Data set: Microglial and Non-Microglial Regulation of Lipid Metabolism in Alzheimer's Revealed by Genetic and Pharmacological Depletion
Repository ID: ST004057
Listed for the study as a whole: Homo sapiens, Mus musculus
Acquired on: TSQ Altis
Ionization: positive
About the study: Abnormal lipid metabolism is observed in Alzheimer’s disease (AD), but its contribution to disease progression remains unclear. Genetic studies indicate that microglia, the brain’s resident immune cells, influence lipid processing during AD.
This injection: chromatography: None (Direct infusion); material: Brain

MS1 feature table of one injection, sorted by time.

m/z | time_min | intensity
936.5 | 0.67 | 2.9e5
629.4 | 0.67 | 2.8e5
721.0 | 0.67 | 2.7e5
980.4 | 0.67 | 2.5e5
643.1 | 0.67 | 2.5e5
535.0 | 0.68 | 4.0e5
805.0 | 0.68 | 3.9e5
644.5 | 0.68 | 3.8e5
691.1 | 0.68 | 3.6e5
961.6 | 0.68 | 3.3e5
625.0 | 0.68 | 3.2e5
672.7 | 0.68 | 3.2e5
878.1 | 0.68 | 2.7e5
666.7 | 0.68 | 2.5e5
559.6 | 0.69 | 5.4e5
557.8 | 0.69 | 5.4e5
673.8 | 0.69 | 4.3e5
531.3 | 0.69 | 3.8e5
577.8 | 0.69 | 3.8e5
522.1 | 0.69 | 3.2e5
956.3 | 0.69 | 3.2e5
643.9 | 0.69 | 3.0e5
551.9 | 0.69 | 2.9e5
938.2 | 0.69 | 2.9e5
959.4 | 0.69 | 2.7e5
513.8 | 0.69 | 6.5e5
661.5 | 0.69 | 5.0e5
560.8 | 0.69 | 4.5e5
588.8 | 0.69 | 4.3e5
595.7 | 0.69 | 4.2e5
519.4 | 0.69 | 4.2e5
560.0 | 0.69 | 4.1e5
599.3 | 0.69 | 3.7e5
977.5 | 0.69 | 3.5e5
713.6 | 0.69 | 2.8e5
911.5 | 0.69 | 2.7e5
550.3 | 0.70 | 1.2e6
551.3 | 0.70 | 1.0e6
575.5 | 0.70 | 8.6e5
756.5 | 0.70 | 4.9e5
